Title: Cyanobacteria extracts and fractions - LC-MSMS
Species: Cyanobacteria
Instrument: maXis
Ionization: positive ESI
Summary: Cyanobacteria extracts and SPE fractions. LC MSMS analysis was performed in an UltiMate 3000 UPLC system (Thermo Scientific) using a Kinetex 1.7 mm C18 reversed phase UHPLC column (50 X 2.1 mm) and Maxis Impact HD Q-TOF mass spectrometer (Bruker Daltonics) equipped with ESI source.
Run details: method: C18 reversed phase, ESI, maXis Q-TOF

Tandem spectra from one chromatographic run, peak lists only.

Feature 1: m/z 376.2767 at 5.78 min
strong (>30%): 109.075 95.058 105.043 107.059 119.060 133.078 147.095 145.078 93.042 121.076

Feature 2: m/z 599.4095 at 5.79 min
strong (>30%): 109.075 147.058 233.138
medium (5-30%): 119.061 167.086 173.112 157.080 135.058 159.059 171.097

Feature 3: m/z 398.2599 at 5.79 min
strong (>30%): 264.255 282.267 285.170 398.260
medium (5-30%): 265.240 357.195 252.256 324.281 342.292 300.278

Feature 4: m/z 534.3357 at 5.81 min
strong (>30%): 534.336 531.385
medium (5-30%): 532.388
weak (<5%): 531.830

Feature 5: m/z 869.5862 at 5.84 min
strong (>30%): 869.587

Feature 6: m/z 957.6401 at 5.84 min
strong (>30%): 957.640
weak (<5%): 825.560 553.395 142.064 639.402 869.588 313.205 168.083 826.567 794.573

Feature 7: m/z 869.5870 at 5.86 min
strong (>30%): 869.586
weak (<5%): 494.262

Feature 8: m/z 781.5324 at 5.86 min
strong (>30%): 781.533
weak (<5%): 781.906

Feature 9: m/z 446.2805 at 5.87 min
strong (>30%): 443.330 444.333
medium (5-30%): 446.281 443.274

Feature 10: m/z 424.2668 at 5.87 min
strong (>30%): 424.266
medium (5-30%): 421.258 421.760 422.261
weak (<5%): 133.063 89.031 277.083 399.242 422.761 399.744

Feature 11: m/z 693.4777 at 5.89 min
strong (>30%): 693.479
weak (<5%): 693.829

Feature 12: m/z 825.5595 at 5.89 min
strong (>30%): 825.560
weak (<5%): 693.475 823.612 822.587 140.085 399.242 709.442

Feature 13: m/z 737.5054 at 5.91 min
strong (>30%): 737.505
weak (<5%): 399.244

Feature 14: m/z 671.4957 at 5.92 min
strong (>30%): 133.063 605.423 89.031 177.093
medium (5-30%): 622.392 606.428 668.426 117.065 169.175 257.233

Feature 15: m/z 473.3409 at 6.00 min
strong (>30%): 473.341

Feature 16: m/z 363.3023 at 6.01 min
strong (>30%): 189.049 125.072 191.046 89.031
medium (5-30%): 153.069 91.026 93.041 133.062 190.053 195.103

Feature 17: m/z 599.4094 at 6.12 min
strong (>30%): 109.075 233.139 167.086 147.059 159.060 105.043
medium (5-30%): 157.080 119.060 197.115 145.079

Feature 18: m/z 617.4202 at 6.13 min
strong (>30%): 614.393 614.895 540.005 109.075
medium (5-30%): 615.395 147.058 558.016 477.986 475.990 135.057

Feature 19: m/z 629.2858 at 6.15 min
strong (>30%): 627.287 629.286 547.359
medium (5-30%): 548.362
weak (<5%): 549.366

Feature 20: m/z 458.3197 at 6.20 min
strong (>30%): 458.320
weak (<5%): 428.309

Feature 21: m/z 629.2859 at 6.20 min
strong (>30%): 627.287 629.286 547.359
medium (5-30%): 548.362 549.364

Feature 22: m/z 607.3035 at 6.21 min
strong (>30%): 165.107 605.420 535.235 567.257 175.128 221.138 155.085 127.087 517.222 471.344

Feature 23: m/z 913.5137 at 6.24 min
strong (>30%): 913.514
weak (<5%): 243.100 420.185 150.068 910.563 911.630 553.279 551.265 105.044 597.269

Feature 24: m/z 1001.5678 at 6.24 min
strong (>30%): 1001.568 627.287
medium (5-30%): 629.285 628.289 575.261 401.262 625.192 623.406 630.292
weak (<5%): 999.685

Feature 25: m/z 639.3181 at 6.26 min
strong (>30%): 639.318 597.270
medium (5-30%): 598.274 535.268 533.253 551.263 536.272 534.258 599.275
weak (<5%): 552.268

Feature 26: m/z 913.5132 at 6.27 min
strong (>30%): 913.513
weak (<5%): 911.627 341.169 476.248 910.563 911.555

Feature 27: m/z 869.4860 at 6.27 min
strong (>30%): 869.486
weak (<5%): 867.592 391.240 419.217 341.170

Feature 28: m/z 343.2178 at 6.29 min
strong (>30%): 171.097 259.119 341.170 185.114 157.079 119.061 133.078 239.130 159.096 105.044

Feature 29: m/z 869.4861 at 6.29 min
strong (>30%): 869.487
weak (<5%): 867.604 401.258 391.238 425.263 402.262 866.579 168.082 341.167 493.322

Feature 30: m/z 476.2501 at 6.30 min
strong (>30%): 476.250
medium (5-30%): 474.414 278.197 341.169 473.323 408.246 440.269 474.327 163.055
weak (<5%): 251.033
